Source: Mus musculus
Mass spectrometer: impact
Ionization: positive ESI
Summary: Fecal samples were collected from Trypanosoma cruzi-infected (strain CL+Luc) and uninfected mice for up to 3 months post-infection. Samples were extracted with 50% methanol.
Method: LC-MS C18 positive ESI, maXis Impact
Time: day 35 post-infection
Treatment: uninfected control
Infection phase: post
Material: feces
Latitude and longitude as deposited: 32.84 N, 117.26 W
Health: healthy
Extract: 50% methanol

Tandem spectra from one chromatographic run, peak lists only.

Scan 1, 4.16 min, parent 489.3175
strong (>30%): 120.087 229.159 233.169 261.164
medium (5-30%): 86.103 116.077 145.107 199.185 227.179 230.166 234.173 262.167
weak (<5%): 175.125

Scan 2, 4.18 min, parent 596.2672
strong (>30%): 337.257 462.270 463.273
medium (5-30%): 126.028 199.154 208.069 209.138 213.169 227.148 227.184 319.246 338.260 464.272 480.281
weak (<5%): 159.122

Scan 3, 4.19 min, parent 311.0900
strong (>30%): 108.051 156.017 156.082
medium (5-30%): 92.056 154.067 155.074 157.085 173.064 218.027 245.108
weak (<5%): 230.084

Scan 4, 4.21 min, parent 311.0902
strong (>30%): 108.051 156.017 156.083
medium (5-30%): 92.056 154.067 155.074 157.085 173.064 218.028 230.085 245.108

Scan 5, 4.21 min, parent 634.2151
strong (>30%): 536.237 537.241
medium (5-30%): 538.238 554.250

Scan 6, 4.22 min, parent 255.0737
strong (>30%): 137.029 181.071 199.081 227.075
medium (5-30%): 83.062 91.061 119.056 129.076 131.056 135.084 145.037 152.068 153.075 197.062 200.085

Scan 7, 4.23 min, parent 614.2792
strong (>30%): 337.257 462.270 463.273
medium (5-30%): 148.010 319.246 338.261 395.259 464.270 480.281 481.282 484.252 498.293 500.216 502.263 518.232 520.271 536.238 537.237

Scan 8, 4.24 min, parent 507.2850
strong (>30%): 126.028 221.159 382.263
medium (5-30%): 85.035 119.091 123.086 137.101 144.107 162.118 175.153 185.138 203.148 222.163 346.172 381.279 383.267 435.260 436.262

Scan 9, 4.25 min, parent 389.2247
strong (>30%): 317.198
medium (5-30%): 318.203
weak (<5%): 371.261

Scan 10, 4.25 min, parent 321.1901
strong (>30%): 108.087 136.081 150.097 168.107 178.091
medium (5-30%): 83.092 109.091 126.098 148.081 166.093 169.110 194.085 196.103 233.169
weak (<5%): 134.065 137.085 261.162 275.177

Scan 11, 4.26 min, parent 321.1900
strong (>30%): 108.088 126.098 136.082 148.082 150.097 168.108 178.092
medium (5-30%): 83.092 105.078 119.092 134.066 134.103 164.072 166.090 169.111 194.086 195.092 196.101

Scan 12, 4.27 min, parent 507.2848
strong (>30%): 126.028 221.159 382.264 383.267 435.259
medium (5-30%): 85.036 119.092 123.086 137.102 144.108 159.125 175.154 180.109 185.139 203.148 323.190 381.276 436.261

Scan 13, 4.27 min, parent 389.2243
strong (>30%): 317.198
medium (5-30%): 318.203 331.214
weak (<5%): 95.093 123.123 344.118

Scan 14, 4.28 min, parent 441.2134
strong (>30%): 145.034 177.060
medium (5-30%): 117.039 178.063 265.158

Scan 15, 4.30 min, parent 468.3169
strong (>30%): 110.078 156.082
medium (5-30%): 86.103 121.108 157.085 180.107 187.150 189.117 205.104 227.181 277.218 341.159 342.160 344.177 345.184 420.286 422.305 466.292

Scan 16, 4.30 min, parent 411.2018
strong (>30%): 145.034 147.050 177.060
medium (5-30%): 148.053 178.064 235.149 265.160
weak (<5%): 117.040 149.065

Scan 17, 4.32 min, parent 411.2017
strong (>30%): 145.034 147.050 177.060
medium (5-30%): 117.039 119.055 148.053 149.065 178.064 235.149
weak (<5%): 131.076 265.161

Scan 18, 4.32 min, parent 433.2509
strong (>30%): 361.223 433.245
medium (5-30%): 159.098 362.227

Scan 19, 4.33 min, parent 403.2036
strong (>30%): 331.177
medium (5-30%): 273.172 332.181 345.193

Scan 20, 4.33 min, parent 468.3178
strong (>30%): 110.077 156.082
medium (5-30%): 157.086 180.108 422.302 466.296

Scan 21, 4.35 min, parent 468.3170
strong (>30%): 110.077 156.082
medium (5-30%): 109.107 157.084 180.107 422.307 423.306 466.294
weak (<5%): 95.066 277.224

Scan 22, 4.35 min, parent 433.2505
strong (>30%): 361.224
medium (5-30%): 247.092 362.227

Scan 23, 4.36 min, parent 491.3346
strong (>30%): 86.102 120.088 184.079 185.170 213.165
medium (5-30%): 72.088 85.036 144.110 163.119 166.091 186.174 199.185 227.181 233.169 275.206 279.175 280.178 293.215

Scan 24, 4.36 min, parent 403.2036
strong (>30%): 331.176
medium (5-30%): 81.077 149.101 273.172 332.183 345.194
weak (<5%): 133.109 189.134

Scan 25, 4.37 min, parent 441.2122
strong (>30%): 145.034 177.060
medium (5-30%): 178.063 265.159
weak (<5%): 117.040 149.066

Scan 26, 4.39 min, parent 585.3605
strong (>30%): 343.170
medium (5-30%): 70.073 86.103 116.076 120.088 157.104 169.139 180.107 185.098 211.148 215.108 229.156 263.146 297.149 312.160 399.193 466.241 559.358

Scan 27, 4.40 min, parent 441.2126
strong (>30%): 145.034 177.060
medium (5-30%): 178.063 265.160 269.194
weak (<5%): 117.039 146.037 149.066 251.185

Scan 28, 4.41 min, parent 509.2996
strong (>30%): 126.028 180.107 259.195 384.278
medium (5-30%): 85.035 144.108 177.167 260.200 297.211 303.178 325.204 330.176 343.170 344.175 348.189 383.295 385.145 385.281

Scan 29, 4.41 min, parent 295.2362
strong (>30%): 124.081 164.077 211.129 212.134 225.144 285.164
medium (5-30%): 110.067 119.090 125.089 126.097 136.082 166.089 180.106 269.132 270.141 271.147 283.148 286.166

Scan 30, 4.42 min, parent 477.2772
strong (>30%): 405.250
medium (5-30%): 406.253
weak (<5%): 180.108 351.187

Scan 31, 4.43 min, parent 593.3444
strong (>30%): 343.169 344.176
medium (5-30%): 345.179 466.236 467.243 468.251 469.258 591.320
weak (<5%): 470.263

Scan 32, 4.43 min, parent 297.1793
strong (>30%): 124.081 164.076 211.129 285.163
medium (5-30%): 105.076 110.066 125.089 126.098 136.082 180.107 212.133 225.142 226.153 269.133 270.139 271.150 283.150 286.168

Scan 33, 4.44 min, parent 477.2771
strong (>30%): 405.248
medium (5-30%): 406.253
weak (<5%): 110.078 120.085 180.107

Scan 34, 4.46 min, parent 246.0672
strong (>30%): 228.053
medium (5-30%): 182.066 184.080 194.066 204.052 212.077 229.056 246.064
weak (<5%): 173.088 230.051

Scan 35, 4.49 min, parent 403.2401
strong (>30%): 331.213
medium (5-30%): 332.217

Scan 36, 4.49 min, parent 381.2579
strong (>30%): 131.076
medium (5-30%): 103.081 105.078 119.091 121.108 132.083 133.109 145.107 147.118 157.108 159.087 175.124 185.136 213.129 231.142 283.170 379.251 381.254

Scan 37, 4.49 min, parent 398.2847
strong (>30%): 131.077 331.213
medium (5-30%): 72.087 103.082 105.077 107.091 109.105 117.099 119.091 121.110 147.085 175.143 271.174 361.287 364.289 379.307 381.316 396.252

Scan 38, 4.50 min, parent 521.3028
strong (>30%): 449.275 521.295
medium (5-30%): 450.279
weak (<5%): 86.102 110.078 126.029 133.106 159.097 180.108 351.184 378.160 396.275 451.278 519.307

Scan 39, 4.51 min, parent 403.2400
strong (>30%): 331.213
medium (5-30%): 332.216

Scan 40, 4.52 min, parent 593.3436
strong (>30%): 343.169 344.175
medium (5-30%): 345.181 466.236 467.244 468.251 469.259 470.266 591.320 593.335

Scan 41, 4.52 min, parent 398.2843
strong (>30%): 131.076 331.213
medium (5-30%): 103.081 132.079 364.290
weak (<5%): 59.057 119.090 381.318 396.243

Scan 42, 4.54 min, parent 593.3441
strong (>30%): 343.169 344.175
medium (5-30%): 345.181 466.236 467.243 468.251 469.259 470.267 591.320

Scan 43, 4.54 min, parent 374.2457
strong (>30%): 81.077 95.092 107.091 109.107 119.091 121.107 133.107 135.122 145.107 147.123 149.139 159.122 161.138 199.155 211.153 247.174 261.225 355.266

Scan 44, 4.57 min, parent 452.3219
strong (>30%): 110.077 156.083 452.315
medium (5-30%): 95.067 137.066 406.309 407.310 450.301
weak (<5%): 107.092 111.079 112.093 147.122 159.122 253.200 271.210 397.312 404.293 408.320

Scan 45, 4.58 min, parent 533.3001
strong (>30%): 408.280 533.293
medium (5-30%): 85.035 95.092 126.027 131.092 133.108 144.108 147.121 211.150 229.162 247.174 248.177 406.153 407.295 409.281 531.292 531.335

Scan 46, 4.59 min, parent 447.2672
strong (>30%): 375.239
medium (5-30%): 124.082 134.032 140.113 253.198 376.241
weak (<5%): 110.077 136.068 271.212

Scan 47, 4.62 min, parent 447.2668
strong (>30%): 375.239
medium (5-30%): 124.081 271.210 376.242
weak (<5%): 253.196

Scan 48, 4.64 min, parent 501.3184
strong (>30%): 217.175 245.170 273.164
medium (5-30%): 86.103 98.103 116.076 132.087 134.102 218.178 229.160 246.172 274.168 498.319
weak (<5%): 145.108 157.106 337.257 448.334

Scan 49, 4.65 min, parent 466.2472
strong (>30%): 181.138 225.165
medium (5-30%): 86.103 112.084 120.087 124.117 126.134 160.085 166.092 169.139 172.121 182.142 226.168 253.159 273.169 279.174 345.150 464.276

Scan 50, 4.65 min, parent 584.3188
strong (>30%): 120.087 182.087 295.170 424.227 452.218 470.233 581.365
medium (5-30%): 70.072 227.179 259.111 277.162 279.176 296.174 298.112 323.164 425.232 471.236 582.369

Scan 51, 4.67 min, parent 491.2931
strong (>30%): 419.265
medium (5-30%): 149.103 420.269
weak (<5%): 351.188 369.195

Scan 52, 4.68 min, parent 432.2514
strong (>30%): 228.053 229.061
medium (5-30%): 119.092 133.106 137.065 145.107 147.121 159.121 160.049 161.139 162.119 240.109 258.122 291.199 304.129 368.230 397.314 414.233

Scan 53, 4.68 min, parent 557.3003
strong (>30%): 126.027 144.108 148.009 432.278 498.215
medium (5-30%): 85.036 119.091 137.066 187.115 192.108 267.174 288.198 373.200 396.186 431.293 433.281 554.249 555.252

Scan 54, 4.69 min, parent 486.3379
strong (>30%): 359.164 419.264
medium (5-30%): 103.082 126.029 131.076 145.107 152.076 159.124 166.095 180.107 271.148 331.170 332.171 341.150 351.190 360.166 483.332 484.292

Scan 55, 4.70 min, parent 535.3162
strong (>30%): 126.028 249.190 410.294
medium (5-30%): 85.035 121.107 133.107 144.108 147.121 213.169 231.179 250.193 351.219 374.202 409.311 411.296 462.270 463.292 533.344

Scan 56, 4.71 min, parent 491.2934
strong (>30%): 367.133 419.265
medium (5-30%): 109.107 149.102 180.108 189.132 190.054 204.072 245.158 258.193 287.168 304.195 351.192 368.138 369.145 369.198 420.268 430.297

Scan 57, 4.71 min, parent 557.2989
strong (>30%): 148.009 192.107 373.200 554.248 555.252 557.291
medium (5-30%): 137.066 144.107 267.174 288.198 305.192 333.184 396.185 428.215 432.279 457.325 498.218 536.232

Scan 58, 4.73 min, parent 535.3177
strong (>30%): 463.291 535.311
medium (5-30%): 249.189 410.292 464.295
weak (<5%): 120.088 126.028 144.107 180.107 409.306 411.296 465.300 533.309 533.347

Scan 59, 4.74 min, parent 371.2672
strong (>30%): 159.122 353.251 371.262
medium (5-30%): 95.092 107.091 131.090 133.108 145.107 147.123 157.107 173.138 197.138 199.153 252.191 259.176 335.241 354.257 355.266

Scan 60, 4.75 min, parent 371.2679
strong (>30%): 145.108 147.122 159.123 211.153 259.175 353.251
medium (5-30%): 107.092 119.092 133.106 157.107 161.139 173.138 199.153 213.170 245.157 252.193 261.190 355.266

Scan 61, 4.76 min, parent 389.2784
strong (>30%): 353.252 371.263
medium (5-30%): 107.093 131.092 133.107 145.107 157.106 159.122 171.122 173.136 197.139 199.154 245.158 252.188 259.173 335.241 354.257 372.266

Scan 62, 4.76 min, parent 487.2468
strong (>30%): 353.252 371.262
medium (5-30%): 259.174 335.241 354.254 372.266

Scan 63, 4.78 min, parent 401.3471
strong (>30%): 348.295 366.305 383.332 384.321
medium (5-30%): 72.089 95.091 105.076 107.091 109.106 147.122 226.184 242.180 259.207 267.236 331.215 349.294 365.321 367.307

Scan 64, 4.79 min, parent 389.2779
strong (>30%): 145.108 157.108 159.123 353.251 354.258 371.263 372.266
medium (5-30%): 107.092 133.106 135.122 147.123 171.121 173.138 197.138 199.155 245.158 259.174 335.240

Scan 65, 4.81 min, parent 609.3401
strong (>30%): 180.107 303.174
medium (5-30%): 124.080 181.111 182.086 304.178 484.249
weak (<5%): 164.077

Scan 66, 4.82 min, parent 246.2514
strong (>30%): 88.082 105.077 106.093 202.038 228.238
medium (5-30%): 102.097 145.107 203.046 204.053

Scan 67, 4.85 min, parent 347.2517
strong (>30%): 121.107 275.204 293.216
medium (5-30%): 81.077 93.076 95.091 107.092 109.107 133.108 135.123 147.123 149.102 159.124 173.138 216.053 229.201 247.208 265.221

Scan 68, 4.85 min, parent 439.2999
strong (>30%): 85.035 123.050 131.076 277.184
medium (5-30%): 103.081 124.054 132.080 137.066 144.108 163.081 249.190 278.189 379.216 380.217 419.242 437.257
weak (<5%): 177.098 295.191

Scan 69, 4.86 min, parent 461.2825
strong (>30%): 389.255 461.276
medium (5-30%): 390.259

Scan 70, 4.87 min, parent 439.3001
strong (>30%): 85.035 123.050 131.076 277.185
medium (5-30%): 103.082 132.079 137.065 163.081 231.118 249.190 278.189 379.214 382.324 419.246 437.254
weak (<5%): 85.072 121.107 144.108

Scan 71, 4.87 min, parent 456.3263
strong (>30%): 131.076 389.254
medium (5-30%): 103.081 132.080 454.331

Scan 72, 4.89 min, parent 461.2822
strong (>30%): 389.254
medium (5-30%): 390.258

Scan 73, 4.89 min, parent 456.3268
strong (>30%): 131.076 389.255
medium (5-30%): 103.082
weak (<5%): 132.078

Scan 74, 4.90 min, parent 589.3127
strong (>30%): 464.221 465.228 466.234 589.305
medium (5-30%): 299.143 346.196 348.211 392.200 405.207 406.216 421.240 422.243 447.218 462.206 463.212 467.239
weak (<5%): 343.168 349.214
